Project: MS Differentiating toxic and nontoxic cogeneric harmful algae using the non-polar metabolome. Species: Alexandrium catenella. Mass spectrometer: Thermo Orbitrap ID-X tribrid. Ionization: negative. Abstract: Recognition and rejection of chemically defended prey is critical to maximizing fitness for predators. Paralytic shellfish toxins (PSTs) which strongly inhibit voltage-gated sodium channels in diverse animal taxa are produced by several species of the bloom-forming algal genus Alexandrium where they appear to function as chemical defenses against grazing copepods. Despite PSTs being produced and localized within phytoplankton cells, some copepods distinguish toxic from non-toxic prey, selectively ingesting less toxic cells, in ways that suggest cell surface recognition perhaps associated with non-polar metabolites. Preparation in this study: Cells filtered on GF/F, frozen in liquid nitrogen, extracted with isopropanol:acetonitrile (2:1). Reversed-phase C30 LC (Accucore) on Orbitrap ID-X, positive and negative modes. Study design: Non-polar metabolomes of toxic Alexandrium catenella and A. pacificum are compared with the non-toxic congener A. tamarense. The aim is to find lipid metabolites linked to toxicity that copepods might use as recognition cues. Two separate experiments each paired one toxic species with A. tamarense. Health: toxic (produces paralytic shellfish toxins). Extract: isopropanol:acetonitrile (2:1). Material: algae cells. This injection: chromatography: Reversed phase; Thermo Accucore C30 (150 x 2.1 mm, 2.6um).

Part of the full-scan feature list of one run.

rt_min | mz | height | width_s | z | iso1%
4.05 | 875.562 | 9.7e4 | 4 | - | -
4.05 | 313.079 | 8.9e4 | 3 | - | -
4.06 | 896.626 | 1.0e5 | 5 | 1 | 59
4.07 | 549.527 | 1.5e5 | 5 | 1 | 46
4.07 | 561.419 | 9.2e4 | 5 | - | -
4.07 | 383.014 | 8.7e4 | 11 | - | -
4.07 | 579.027 | 8.3e4 | 37 | - | -
4.08 | 700.477 | 2.1e5 | 8 | 1 | 41
4.08 | 602.479 | 8.5e4 | 4 | - | -
4.08 | 910.560 | 8.3e4 | 5 | - | -
4.09 | 1221.783 | 1.4e5 | 4 | 1 | 109
4.09 | 1616.110 | 9.8e4 | 2 | 1 | 68
4.10 | 1588.036 | 3.6e5 | 4 | 1 | 105
4.10 | 587.486 | 2.5e5 | 3 | - | -
4.10 | 796.594 | 2.0e5 | 4 | 1 | 55
4.10 | 1042.547 | 1.7e5 | 4 | 1 | 29
4.10 | 1593.110 | 1.7e5 | 3 | 1 | 105
4.10 | 1610.019 | 1.5e5 | 4 | 1 | 82
4.11 | 674.476 | 3.7e5 | 5 | 1 | 45
4.11 | 689.488 | 3.2e5 | 4 | 1 | 43
4.11 | 1381.006 | 2.8e5 | 4 | 1 | 82
4.11 | 797.516 | 1.9e5 | 5 | - | -
4.11 | 882.558 | 1.8e5 | 4 | 1 | 57
4.11 | 1041.545 | 1.7e5 | 8 | - | -
4.11 | 929.490 | 1.4e5 | 5 | 1 | 53
4.11 | 1448.033 | 1.2e5 | 3 | 1 | 106
4.11 | 1048.505 | 1.1e5 | 4 | - | -
4.11 | 1059.556 | 1.1e5 | 3 | 1 | 81
4.11 | 701.500 | 1.0e5 | 2 | - | -
4.11 | 1015.530 | 8.8e4 | 3 | - | -
4.11 | 200.859 | 8.2e4 | 6 | - | -
4.11 | 969.524 | 7.9e4 | 6 | - | -
4.12 | 971.503 | 4.6e5 | 4 | 1 | 60
4.12 | 759.518 | 4.5e5 | 4 | 1 | 46
4.12 | 199.805 | 3.9e5 | 4 | - | -
4.12 | 731.489 | 2.5e5 | 4 | 1 | 74
4.12 | 170.833 | 2.4e5 | 4 | - | -
4.12 | 495.454 | 1.7e5 | 5 | 1 | 34
4.12 | 651.532 | 1.6e5 | 4 | 1 | 41
4.12 | 172.830 | 1.4e5 | 4 | - | -
4.12 | 173.436 | 1.2e5 | 6 | - | -
4.12 | 999.535 | 9.6e4 | 6 | 1 | 83
4.12 | 667.526 | 9.2e4 | 5 | - | -
4.12 | 155.865 | 9.0e4 | 3 | - | -
4.12 | 201.802 | 8.3e4 | 3 | - | -
4.12 | 719.466 | 7.6e4 | 12 | - | -
4.13 | 775.497 | 4.7e5 | 3 | 1 | 42
4.13 | 1009.591 | 2.4e5 | 4 | 1 | 60
4.13 | 168.836 | 1.6e5 | 4 | - | -
4.13 | 649.480 | 1.2e5 | 6 | - | -
4.13 | 774.500 | 1.2e5 | 3 | - | -
4.13 | 600.440 | 1.2e5 | 4 | - | -
4.13 | 995.632 | 1.2e5 | 3 | 1 | 56
4.13 | 935.554 | 1.1e5 | 4 | 1 | 74
4.13 | 692.522 | 8.9e4 | 3 | - | -
4.13 | 174.829 | 8.5e4 | 2 | - | -
4.13 | 399.009 | 8.3e4 | 7 | - | -
4.13 | 153.868 | 7.9e4 | 4 | - | -
4.13 | 721.498 | 7.7e4 | 3 | - | -
4.14 | 1034.525 | 4.5e5 | 3 | 1 | 89
4.14 | 1571.056 | 2.5e5 | 3 | 1 | 94
4.14 | 746.467 | 2.4e5 | 8 | 1 | 45
4.14 | 1151.956 | 1.7e5 | 3 | 1 | 89
4.14 | 991.581 | 1.5e5 | 5 | 1 | 86
4.14 | 889.529 | 1.1e5 | 4 | - | -
4.14 | 537.018 | 8.9e4 | 22 | - | -
4.14 | 1250.955 | 8.8e4 | 3 | - | -
4.14 | 495.029 | 8.2e4 | 17 | - | -
4.14 | 280.986 | 7.8e4 | 4 | - | -
4.15 | 1059.592 | 2.1e5 | 3 | 1 | 64
4.15 | 892.539 | 1.5e5 | 3 | - | -
4.15 | 817.548 | 1.5e5 | 4 | 1 | 64
4.15 | 760.522 | 1.5e5 | 3 | - | -
4.15 | 173.435 | 1.2e5 | 29 | - | -
4.15 | 1230.982 | 1.2e5 | 3 | 1 | 109
4.15 | 880.550 | 1.1e5 | 4 | - | -
4.15 | 664.389 | 9.4e4 | 2 | - | -
4.15 | 1343.007 | 8.7e4 | 3 | - | -
4.15 | 401.005 | 8.0e4 | 34 | - | -
4.15 | 814.525 | 1.9e5 | 3 | - | -
4.15 | 852.548 | 1.1e5 | 4 | 1 | 69
4.15 | 887.517 | 9.8e4 | 6 | - | -
4.15 | 1597.071 | 9.3e4 | 3 | 1 | 112
4.16 | 776.532 | 2.3e5 | 4 | 1 | 44
4.16 | 1600.079 | 2.2e5 | 3 | 1 | 78
4.16 | 812.509 | 2.1e5 | 4 | 1 | 75
4.16 | 893.545 | 1.5e5 | 7 | - | -
4.16 | 312.992 | 7.9e4 | 32 | - | -
4.17 | 936.515 | 2.3e5 | 5 | 1 | 68
4.17 | 1125.714 | 1.9e5 | 5 | 1 | 80
4.17 | 858.611 | 8.1e4 | 4 | 1 | 51
4.18 | 728.507 | 2.7e5 | 6 | 1 | 41
4.18 | 678.456 | 8.9e4 | 5 | - | -
4.18 | 629.024 | 8.5e4 | 19 | - | -
4.19 | 440.998 | 8.7e4 | 34 | - | -
4.20 | 665.511 | 9.1e4 | 11 | - | -
4.21 | 764.568 | 2.2e5 | 5 | 1 | 48
4.21 | 861.560 | 1.1e5 | 6 | 1 | 64
4.21 | 852.584 | 9.7e4 | 6 | 1 | 64
4.21 | 1177.766 | 8.0e4 | 5 | - | -
4.21 | 218.989 | 7.8e4 | 8 | - | -
4.22 | 765.572 | 2.0e5 | 3 | - | -
4.22 | 924.552 | 1.4e5 | 4 | 1 | 65
4.22 | 823.499 | 1.1e5 | 5 | - | -
4.22 | 906.556 | 1.1e5 | 4 | 1 | 72
4.22 | 952.546 | 8.9e4 | 4 | 1 | 50
4.22 | 194.989 | 7.8e4 | 21 | - | -
4.23 | 724.573 | 4.5e5 | 4 | 1 | 48
4.23 | 800.545 | 2.8e5 | 4 | 1 | 58
4.23 | 1511.078 | 7.8e4 | 2 | - | -
4.24 | 792.561 | 2.6e5 | 4 | 1 | 36
4.24 | 838.550 | 2.1e5 | 4 | 1 | 46
4.24 | 946.549 | 1.3e5 | 4 | 1 | 67
4.24 | 714.544 | 1.1e5 | 4 | 1 | 52
4.24 | 771.527 | 9.7e4 | 6 | - | -
4.24 | 870.592 | 8.9e4 | 6 | - | -
4.24 | 964.589 | 8.5e4 | 4 | - | -
4.24 | 734.467 | 8.4e4 | 3 | - | -
4.24 | 451.002 | 8.1e4 | 35 | - | -
4.24 | 1178.830 | 8.0e4 | 5 | 1 | 102
4.25 | 620.489 | 3.3e5 | 4 | 1 | 36
4.25 | 917.544 | 2.8e5 | 6 | 1 | 62
4.25 | 908.611 | 2.1e5 | 4 | 1 | 65
4.25 | 711.484 | 1.2e5 | 7 | - | -
4.25 | 415.021 | 7.7e4 | 34 | - | -
4.26 | 1029.597 | 2.8e5 | 5 | 1 | 78
4.26 | 846.610 | 2.1e5 | 6 | 1 | 55
4.26 | 832.616 | 1.7e5 | 5 | 1 | 41
4.26 | 688.477 | 1.4e5 | 4 | 1 | 63
4.27 | 675.465 | 4.1e5 | 4 | 1 | 34
4.27 | 758.579 | 1.4e5 | 4 | 1 | 44
4.27 | 609.484 | 1.4e5 | 6 | 1 | 51
4.27 | 707.489 | 1.4e5 | 4 | - | -
4.27 | 743.452 | 1.2e5 | 5 | 1 | 42
4.27 | 674.468 | 1.2e5 | 3 | - | -
4.27 | 356.998 | 8.5e4 | 6 | - | -
4.27 | 828.621 | 2.0e5 | 5 | 1 | 50
4.27 | 821.467 | 1.7e5 | 6 | 1 | 60
4.27 | 789.511 | 1.3e5 | 3 | 1 | 41
4.27 | 610.505 | 1.0e5 | 7 | - | -
4.27 | 819.484 | 1.0e5 | 6 | 1 | 67
4.27 | 834.541 | 9.4e4 | 6 | 1 | 41
4.27 | 433.012 | 9.4e4 | 19 | - | -
4.27 | 1057.576 | 9.2e4 | 4 | 1 | 68
4.28 | 751.496 | 4.9e5 | 4 | 1 | 46
4.28 | 787.514 | 3.6e5 | 4 | - | -
4.28 | 814.533 | 8.4e4 | 4 | - | -
4.29 | 911.520 | 2.6e5 | 4 | 1 | 62
4.29 | 1355.720 | 2.5e5 | 5 | 1 | 68
4.29 | 849.514 | 1.5e5 | 7 | 1 | 40
4.29 | 750.500 | 1.2e5 | 5 | - | -
4.29 | 933.517 | 1.1e5 | 6 | - | -
4.29 | 1153.972 | 1.0e5 | 4 | 1 | 74
4.30 | 663.495 | 2.8e5 | 5 | 1 | 37
4.30 | 1041.545 | 1.7e5 | 9 | 1 | 93
4.30 | 1241.725 | 1.1e5 | 4 | 1 | 73
4.30 | 758.488 | 1.1e5 | 4 | - | -
4.30 | 620.450 | 9.0e4 | 4 | - | -
4.30 | 1366.979 | 7.9e4 | 15 | - | -
4.30 | 665.519 | 7.8e4 | 4 | - | -
4.31 | 922.551 | 2.7e5 | 4 | 1 | 50
4.31 | 806.542 | 1.4e5 | 4 | 1 | 47
4.31 | 844.535 | 1.1e5 | 5 | - | -
4.31 | 664.516 | 1.1e5 | 7 | - | -
4.31 | 681.542 | 1.1e5 | 7 | - | -
4.31 | 666.456 | 1.1e5 | 4 | - | -
4.32 | 866.600 | 2.0e5 | 4 | 1 | 69
4.32 | 769.547 | 1.7e5 | 6 | 1 | 49
4.32 | 968.541 | 1.2e5 | 4 | 1 | 59
4.32 | 318.982 | 8.0e4 | 13 | - | -
4.32 | 283.001 | 7.9e4 | 42 | - | -
4.33 | 813.494 | 1.4e5 | 4 | 1 | 57
4.33 | 866.564 | 9.1e4 | 6 | 1 | 55
4.33 | 611.452 | 9.0e4 | 8 | - | -
4.34 | 823.558 | 4.5e5 | 5 | 1 | 52
4.34 | 699.516 | 2.7e5 | 6 | 1 | 32
4.34 | 767.504 | 2.1e5 | 4 | 1 | 38
4.34 | 755.532 | 1.4e5 | 4 | 1 | 65
4.34 | 368.999 | 8.3e4 | 13 | - | -
4.35 | 793.468 | 3.5e5 | 4 | 1 | 47
4.35 | 350.988 | 9.3e4 | 3 | - | -
4.36 | 230.986 | 8.8e4 | 18 | - | -
4.36 | 252.991 | 7.7e4 | 26 | - | -
4.37 | 633.485 | 2.1e5 | 5 | - | -
4.37 | 714.508 | 1.3e5 | 4 | - | -
4.37 | 820.515 | 9.8e4 | 4 | - | -
4.37 | 515.016 | 8.7e4 | 42 | - | -
4.37 | 1313.749 | 8.3e4 | 4 | - | -
4.38 | 916.583 | 4.2e5 | 4 | 1 | 49
4.38 | 933.539 | 3.5e5 | 4 | 1 | 59
4.38 | 869.499 | 2.5e5 | 4 | 1 | 58
4.38 | 383.353 | 2.1e5 | 12 | 1 | 32
4.38 | 706.538 | 1.5e5 | 5 | 1 | 63
4.38 | 248.961 | 1.5e5 | 5 | - | -
4.38 | 749.473 | 1.3e5 | 3 | - | -
4.38 | 774.495 | 1.2e5 | 4 | 1 | 62
4.38 | 521.470 | 1.1e5 | 7 | - | -
4.38 | 1067.633 | 9.6e4 | 4 | - | -
4.38 | 868.503 | 8.3e4 | 3 | - | -
4.38 | 405.071 | 8.1e4 | 15 | - | -
